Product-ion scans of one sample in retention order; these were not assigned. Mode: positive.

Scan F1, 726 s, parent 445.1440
232.200 = 56
273.232 = 57
283.118 = 76
287.199 = 67
298.118 = 47
300.166 = 174
313.107 = 114
327.097 = 96
330.172 = 55
341.078 = 61
346.072 = 58
355.145 = 75
369.182 = 202
370.094 = 45
396.178 = 68
398.190 = 150
399.207 = 136
400.170 = 112
401.124 = 55
402.070 = 54
408.160 = 88
414.234 = 44
416.183 = 142
417.213 = 254
426.182 = 999
427.114 = 495
428.171 = 80
429.052 = 91

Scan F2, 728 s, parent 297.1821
179.092 = 75
184.023 = 603
184.945 = 67
186.135 = 999
197.130 = 162
198.131 = 190
199.126 = 81
200.166 = 92
202.160 = 63
212.100 = 802
213.095 = 120
226.130 = 90
229.124 = 582
230.078 = 190
237.076 = 48
241.130 = 186
242.045 = 67
251.045 = 70
252.139 = 58
253.138 = 54
254.154 = 101
255.103 = 69
268.278 = 154
269.188 = 718
270.140 = 126
278.151 = 67
279.123 = 447
280.131 = 117

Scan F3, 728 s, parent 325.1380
166.107 = 211
196.035 = 85
212.043 = 58
235.126 = 82
253.093 = 69
257.105 = 49
264.310 = 65
265.121 = 106
266.059 = 53
268.063 = 80
277.086 = 136
278.126 = 185
279.119 = 402
280.160 = 230
281.195 = 173
282.158 = 190
283.095 = 84
284.209 = 76
289.164 = 56
295.143 = 103
296.105 = 267
297.141 = 999
298.106 = 494
306.129 = 183
307.103 = 797
308.107 = 363
309.088 = 169
315.245 = 70

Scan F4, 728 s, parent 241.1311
69.996 = 35
144.077 = 999
145.056 = 118
195.200 = 44
196.159 = 417
197.031 = 90
212.179 = 65
213.128 = 81
223.221 = 37
224.180 = 57

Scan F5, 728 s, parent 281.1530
167.048 = 78
182.054 = 44
195.085 = 107
207.130 = 56
209.144 = 71
218.127 = 49
221.171 = 75
225.155 = 87
235.130 = 604
236.124 = 145
237.090 = 178
238.081 = 64
245.172 = 43
251.159 = 121
252.161 = 70
253.122 = 894
254.111 = 218
263.061 = 999
264.020 = 301

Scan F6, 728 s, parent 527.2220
276.120 = 34
371.110 = 37
399.161 = 208
470.170 = 999
471.173 = 174
509.152 = 66

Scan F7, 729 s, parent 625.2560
395.949 = 38
465.892 = 55
493.185 = 62
496.294 = 31
535.119 = 32
558.280 = 63
559.320 = 872
561.419 = 40
571.296 = 221
577.026 = 47
578.317 = 71
579.391 = 60
580.193 = 95
581.177 = 36
587.324 = 38
588.235 = 170
589.298 = 999
590.309 = 53
596.208 = 71
597.195 = 107
606.185 = 389
607.223 = 480
608.167 = 139

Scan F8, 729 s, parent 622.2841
448.194 = 86
452.178 = 110
453.142 = 65
457.114 = 79
460.167 = 104
475.915 = 152
479.162 = 105
509.152 = 81
519.047 = 103
525.785 = 94
533.177 = 130
539.132 = 65
551.194 = 78
556.246 = 148
559.241 = 71
574.154 = 127
576.409 = 141
577.133 = 163
578.047 = 180
579.313 = 90
586.317 = 247
592.102 = 91
593.119 = 87
594.223 = 184
595.233 = 69
604.202 = 999
605.190 = 579
605.988 = 69

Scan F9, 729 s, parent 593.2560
444.199 = 80
449.210 = 96
450.147 = 106
461.050 = 134
462.161 = 164
463.251 = 85
478.149 = 75
479.144 = 90
480.327 = 93
518.185 = 121
526.272 = 85
527.247 = 406
528.168 = 76
532.244 = 84
539.205 = 155
540.124 = 80
546.163 = 153
547.262 = 189
548.338 = 110
556.088 = 95
557.236 = 626
558.172 = 215
564.315 = 324
565.259 = 296
566.207 = 127
574.178 = 665
575.230 = 999
576.202 = 648

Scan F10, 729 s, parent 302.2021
132.080 = 62
143.096 = 379
171.085 = 999
171.958 = 40
189.071 = 210
284.291 = 130
285.173 = 32

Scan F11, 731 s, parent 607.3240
409.214 = 60
413.250 = 135
480.238 = 62
508.208 = 999
509.219 = 205
579.304 = 94

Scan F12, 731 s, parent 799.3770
532.224 = 93
592.319 = 116
611.197 = 91
652.307 = 111
656.104 = 113
684.235 = 151
685.295 = 153
686.126 = 104
687.178 = 86
688.238 = 116
702.360 = 999
703.349 = 325
711.420 = 107
715.223 = 92
730.289 = 150
734.323 = 108
739.260 = 87
742.459 = 85
746.259 = 98
755.303 = 121
756.269 = 104
763.182 = 169
764.296 = 182
771.427 = 209
772.360 = 239
781.310 = 913
782.284 = 793
783.244 = 115

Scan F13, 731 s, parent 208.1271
148.073 = 54
164.052 = 78
165.036 = 101
166.055 = 999
167.052 = 83
179.071 = 40
180.036 = 155
181.042 = 35
190.059 = 508
191.101 = 94

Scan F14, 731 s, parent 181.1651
67.925 = 48
69.984 = 109
98.072 = 34
113.128 = 154
124.142 = 47
125.097 = 68
136.123 = 130
138.086 = 165
139.010 = 188
152.147 = 56
153.114 = 999
154.012 = 175
162.975 = 39
164.009 = 73
164.955 = 54

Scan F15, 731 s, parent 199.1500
85.998 = 960
128.011 = 45
136.100 = 490
143.126 = 169
153.065 = 313
154.158 = 312
169.115 = 39
170.202 = 120
171.053 = 960
172.046 = 999
173.165 = 74
180.118 = 52
181.042 = 184
182.078 = 127
183.137 = 56
193.153 = 31

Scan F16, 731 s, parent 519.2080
231.111 = 105
281.010 = 225
357.054 = 151
373.239 = 136
375.276 = 94
385.189 = 119
387.289 = 133
393.248 = 197
403.179 = 79
404.204 = 136
455.044 = 77
458.156 = 78
471.081 = 100
472.147 = 131
473.199 = 171
474.282 = 86
475.112 = 185
476.195 = 78
483.176 = 194
488.291 = 79
489.160 = 136
490.229 = 307
491.164 = 471
492.151 = 138
500.135 = 316
501.245 = 999
502.193 = 217
503.084 = 247

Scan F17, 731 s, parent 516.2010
357.009 = 67
358.004 = 62
369.183 = 73
371.043 = 68
372.096 = 76
385.037 = 162
389.112 = 80
399.051 = 87
401.032 = 53
417.162 = 70
418.194 = 63
426.086 = 76
444.116 = 64
450.119 = 83
456.374 = 74
468.227 = 64
470.051 = 159
471.132 = 179
472.208 = 103
473.106 = 172
480.097 = 111
481.037 = 84
486.378 = 71
487.193 = 58
488.208 = 243
489.205 = 219
498.207 = 999
499.144 = 532

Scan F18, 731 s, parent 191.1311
67.988 = 126
94.079 = 104
120.062 = 41
133.146 = 200
134.119 = 44
145.055 = 83
148.097 = 32
149.016 = 43
161.045 = 999
162.105 = 147
163.095 = 205
164.164 = 44
173.140 = 48
174.068 = 52

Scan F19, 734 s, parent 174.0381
100.041 = 117
128.031 = 999
146.042 = 360

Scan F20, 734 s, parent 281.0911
183.032 = 60
195.018 = 208
196.162 = 51
207.059 = 174
208.081 = 90
209.040 = 78
210.090 = 44
211.045 = 91
214.079 = 53
222.213 = 103
224.005 = 65
225.064 = 742
226.098 = 156
233.125 = 85
234.051 = 82
235.079 = 183
236.114 = 181
237.010 = 156
238.096 = 84
239.017 = 96
240.090 = 55
251.014 = 999
251.995 = 349
253.072 = 260
254.033 = 85
262.118 = 105
263.166 = 209
264.102 = 68

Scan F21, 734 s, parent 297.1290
156.009 = 38
158.135 = 51
170.089 = 47
176.033 = 38
184.063 = 659
185.041 = 63
186.138 = 470
198.109 = 446
200.144 = 390
202.025 = 75
211.134 = 64
212.085 = 999
213.146 = 206
226.214 = 43
229.151 = 932
230.095 = 260
241.114 = 358
242.057 = 49
251.091 = 91
253.161 = 86
254.052 = 47
255.065 = 40
256.068 = 38
269.163 = 534
270.089 = 72
279.105 = 565
280.086 = 182
280.994 = 59

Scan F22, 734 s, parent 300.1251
178.149 = 134
179.078 = 177
186.154 = 214
200.132 = 153
211.076 = 243
213.945 = 118
216.871 = 143
226.101 = 146
227.239 = 185
228.050 = 184
229.081 = 186
231.136 = 259
232.004 = 182
241.165 = 195
243.198 = 185
244.054 = 125
253.085 = 449
254.066 = 304
255.165 = 435
256.231 = 292
257.118 = 181
257.984 = 178
271.115 = 753
272.135 = 601
273.155 = 179
281.105 = 999
282.079 = 525
283.117 = 562

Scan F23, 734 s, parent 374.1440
163.136 = 47
232.160 = 34
261.018 = 33
285.159 = 30
303.065 = 42
313.148 = 31
314.170 = 40
317.261 = 39
327.170 = 297
328.089 = 104
329.087 = 63
330.230 = 55
331.123 = 36
337.049 = 47
343.193 = 999
344.141 = 471
345.190 = 249
346.133 = 306
347.117 = 52
355.097 = 251
356.189 = 106
357.106 = 51
358.181 = 38

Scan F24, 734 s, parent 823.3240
583.245 = 260
584.335 = 132
629.310 = 494
630.128 = 221
651.300 = 131
667.772 = 147
677.118 = 150
691.201 = 167
694.304 = 170
695.109 = 136
707.148 = 199
708.273 = 394
709.235 = 223
726.266 = 999
727.461 = 255
739.148 = 129
743.183 = 171
748.250 = 138
774.289 = 141
778.292 = 262
779.274 = 230
780.427 = 294
786.248 = 199
787.492 = 299
804.250 = 977
805.331 = 928
806.380 = 669
813.105 = 172

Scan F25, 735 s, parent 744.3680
458.103 = 33
502.251 = 67
503.268 = 59
530.254 = 44
532.236 = 397
533.180 = 116
548.322 = 53
549.377 = 58
557.355 = 88
585.177 = 40
601.309 = 441
602.294 = 182
603.221 = 186
604.310 = 49
615.354 = 200
616.239 = 51
629.261 = 372
630.200 = 77
644.378 = 47
647.303 = 999
648.273 = 305
649.449 = 32
694.325 = 35
700.363 = 962
701.328 = 402
716.259 = 35
726.319 = 175
727.338 = 126

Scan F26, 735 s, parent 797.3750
458.300 = 62
486.098 = 47
557.333 = 293
558.291 = 52
585.320 = 72
603.225 = 94
629.353 = 187
684.220 = 44
700.347 = 999
701.368 = 391
753.317 = 98
754.310 = 41

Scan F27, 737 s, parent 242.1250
81.078 = 219
91.073 = 159
96.063 = 260
97.063 = 141
116.076 = 42
118.114 = 49
124.074 = 63
125.091 = 36
134.076 = 162
144.081 = 124
145.084 = 167
150.039 = 80
162.055 = 134
169.102 = 34
171.076 = 87
172.133 = 34
173.073 = 80
185.068 = 52
186.097 = 74
196.092 = 157
197.068 = 118
199.080 = 79
200.106 = 40
213.084 = 267
214.122 = 999
215.065 = 58
224.070 = 126
225.025 = 76

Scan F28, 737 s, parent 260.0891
120.043 = 144
148.052 = 183
242.122 = 999
242.919 = 31

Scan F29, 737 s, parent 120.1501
92.120 = 156
93.048 = 999
93.980 = 152
103.048 = 944
104.131 = 164
114.924 = 49

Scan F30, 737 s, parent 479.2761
239.156 = 98
272.061 = 110
314.133 = 96
332.282 = 139
333.190 = 226
347.402 = 113
351.178 = 144
359.234 = 108
364.017 = 129
365.185 = 145
366.139 = 151
379.238 = 111
398.143 = 97
404.305 = 127
418.247 = 104
419.038 = 172
431.055 = 119
432.058 = 226
433.181 = 442
434.260 = 342
435.226 = 323
443.081 = 122
450.175 = 962
451.185 = 999
452.013 = 189
460.181 = 686
461.157 = 968
462.107 = 278

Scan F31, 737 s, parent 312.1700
169.127 = 999
170.087 = 71
197.112 = 755
198.045 = 88
240.236 = 370
241.162 = 48
266.018 = 41
294.141 = 68

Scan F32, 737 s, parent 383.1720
141.035 = 43
169.133 = 280
170.077 = 51
197.207 = 141
215.124 = 30
250.122 = 135
251.150 = 53
268.102 = 66
284.177 = 203
311.202 = 46
312.169 = 742
313.055 = 86
314.099 = 83
337.132 = 65
339.272 = 66
354.165 = 117
355.129 = 999
356.097 = 118
364.174 = 58
365.120 = 86
366.215 = 51

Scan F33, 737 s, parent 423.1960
264.121 = 41
291.174 = 34
305.152 = 94
309.083 = 31
345.166 = 31
357.131 = 202
358.069 = 37
376.183 = 47
377.188 = 77
378.149 = 72
387.181 = 680
388.218 = 115
393.168 = 43
394.199 = 65
395.143 = 104
396.098 = 65
404.129 = 60
405.199 = 999
406.123 = 204

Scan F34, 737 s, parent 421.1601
247.287 = 126
258.001 = 127
262.148 = 191
278.029 = 139
290.202 = 311
291.128 = 182
306.112 = 163
307.115 = 205
309.108 = 132
319.179 = 176
321.204 = 116
322.078 = 136
331.327 = 175
350.130 = 120
362.100 = 245
363.015 = 154
365.150 = 116
375.077 = 486
376.068 = 405
377.139 = 381
379.160 = 113
380.208 = 127
392.155 = 295
393.193 = 899
394.174 = 682
403.183 = 893
404.158 = 999
404.997 = 134

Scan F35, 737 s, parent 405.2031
291.202 = 32
305.186 = 393
306.147 = 30
357.129 = 337
358.099 = 59
359.207 = 135
360.227 = 34
361.983 = 31
363.134 = 33
376.293 = 76
377.248 = 71
386.294 = 48
387.228 = 999
388.108 = 227

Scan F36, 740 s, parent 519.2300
281.057 = 244
309.259 = 145
311.235 = 134
339.145 = 135
357.072 = 390
373.305 = 151
374.373 = 156
375.352 = 161
376.214 = 177
391.221 = 178
398.999 = 108
406.249 = 234
432.443 = 147
446.078 = 110
471.008 = 114
472.187 = 200
473.093 = 155
474.183 = 343
475.251 = 198
482.147 = 195
483.149 = 354
489.150 = 104
491.226 = 425
492.361 = 110
500.310 = 585
501.190 = 999
502.218 = 464
503.015 = 348

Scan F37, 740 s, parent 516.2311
296.146 = 49
311.223 = 45
334.920 = 44
342.307 = 44
355.392 = 64
369.161 = 235
370.172 = 95
372.189 = 99
372.984 = 75
385.013 = 62
401.156 = 53
404.114 = 99
424.323 = 62
428.062 = 44
452.034 = 78
456.244 = 54
466.032 = 45
470.244 = 115
471.240 = 86
472.145 = 75
473.181 = 82
480.196 = 94
481.099 = 44
488.114 = 135
489.203 = 161
498.250 = 999
499.197 = 448
500.138 = 109

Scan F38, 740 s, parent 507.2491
308.214 = 999
309.190 = 187
336.186 = 385
337.141 = 87
489.148 = 83
490.293 = 51

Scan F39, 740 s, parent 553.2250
268.276 = 40
286.251 = 46
353.287 = 55
389.140 = 47
395.223 = 55
408.250 = 56
421.138 = 59
423.203 = 63
438.181 = 65
440.234 = 84
488.234 = 59
489.120 = 54
490.065 = 94
492.156 = 39
506.205 = 56
507.176 = 999
508.181 = 380
509.190 = 49
510.292 = 40
517.273 = 94
518.177 = 67
524.238 = 110
525.228 = 215
526.272 = 183
534.206 = 353
535.246 = 699
536.215 = 415
537.011 = 56

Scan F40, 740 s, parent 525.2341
213.093 = 38
241.145 = 255
285.202 = 78
308.200 = 169
314.235 = 43
326.173 = 110
336.215 = 54
342.167 = 139
354.137 = 180
354.929 = 38
381.261 = 82
399.237 = 219
400.246 = 44
410.136 = 36
412.303 = 37
440.252 = 92
451.211 = 45
456.192 = 148
463.977 = 43
479.234 = 122
480.170 = 69
481.180 = 168
482.270 = 107
496.068 = 41
506.150 = 90
507.277 = 999
508.249 = 474
509.206 = 107

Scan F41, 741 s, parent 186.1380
144.142 = 999
145.031 = 86
158.074 = 143
168.088 = 363
169.104 = 57

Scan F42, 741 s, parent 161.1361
144.111 = 999

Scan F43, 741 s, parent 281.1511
140.016 = 41
166.082 = 376
167.034 = 46
180.116 = 67
181.209 = 32
182.120 = 420
183.120 = 34
184.151 = 65
209.094 = 79
210.059 = 38
225.114 = 151
235.139 = 46
237.139 = 999
238.041 = 137
251.044 = 68
252.178 = 49
253.102 = 250
263.149 = 271
264.099 = 62

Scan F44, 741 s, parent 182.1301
83.033 = 39
109.978 = 165
124.138 = 30
126.090 = 36
136.105 = 48
138.107 = 41
139.048 = 109
140.054 = 999
141.023 = 92
154.098 = 556
155.107 = 52
164.068 = 299

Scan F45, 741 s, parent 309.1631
166.110 = 96
235.205 = 33
261.094 = 52
262.126 = 33
263.085 = 115
264.078 = 42
265.110 = 44
280.186 = 39
281.139 = 999
282.079 = 190
291.189 = 55
292.162 = 38
299.116 = 197
300.069 = 55

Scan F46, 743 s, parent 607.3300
409.232 = 50
413.265 = 129
480.234 = 70
507.512 = 39
508.224 = 999
509.254 = 199
579.328 = 82

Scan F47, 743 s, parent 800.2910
522.025 = 126
611.114 = 156
655.309 = 130
667.621 = 159
684.151 = 177
685.112 = 118
686.181 = 238
711.196 = 123
733.369 = 150
735.337 = 204
736.279 = 129
737.160 = 160
741.232 = 164
743.946 = 111
745.211 = 131
746.262 = 110
754.516 = 139
755.287 = 280
757.294 = 296
763.067 = 325
764.396 = 478
765.270 = 370
771.296 = 283
772.175 = 121
773.379 = 265
781.309 = 912
782.269 = 999
783.261 = 779

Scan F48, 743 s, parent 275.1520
110.137 = 999
120.073 = 144
128.155 = 265
129.089 = 211
144.104 = 105
146.093 = 429
146.999 = 32
166.087 = 285
176.070 = 174
188.074 = 44
190.095 = 102
214.175 = 65
218.041 = 37
219.119 = 36
229.128 = 159
230.208 = 48
231.151 = 190
232.016 = 59
233.067 = 34
246.165 = 54
247.107 = 88
248.113 = 32
256.091 = 35
257.151 = 67
258.139 = 564
259.031 = 68

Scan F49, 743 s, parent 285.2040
190.143 = 58
227.167 = 52
239.139 = 999
240.107 = 170
257.152 = 142
267.077 = 129
268.053 = 49

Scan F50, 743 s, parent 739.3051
268.066 = 85
278.094 = 33
302.130 = 420
303.224 = 40
353.179 = 407
354.334 = 38
359.151 = 124
381.155 = 236
392.241 = 80
393.328 = 35
410.303 = 199
411.288 = 79
420.248 = 37
438.204 = 999
439.214 = 106
482.203 = 73
551.219 = 148
552.226 = 103
569.246 = 523
570.241 = 207
626.258 = 35
627.313 = 46
664.280 = 48
721.362 = 94
722.171 = 41

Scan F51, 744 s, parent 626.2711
325.048 = 106
370.183 = 33
423.118 = 36
438.204 = 45
461.208 = 33
480.213 = 34
482.176 = 54
495.179 = 85
510.358 = 33
511.106 = 55
530.278 = 43
557.078 = 36
559.317 = 69
560.325 = 717
564.313 = 55
572.256 = 146
580.159 = 104
581.104 = 79
582.233 = 75
583.124 = 39
590.292 = 999
591.295 = 79
596.311 = 33
597.381 = 58
598.301 = 129
599.200 = 84
608.260 = 593
609.246 = 324

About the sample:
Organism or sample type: Trichophyton erinacei
Mass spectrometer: Orbitrap Fusion
This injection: extract: HP-20 resin, acetone eluate; material: culture broth extract; medium: Sabouraud dextrose broth; strain: IMI 101051
Title: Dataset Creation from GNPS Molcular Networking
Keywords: Hedgehog, Trichophyton, Benzylpenicillin
Accession: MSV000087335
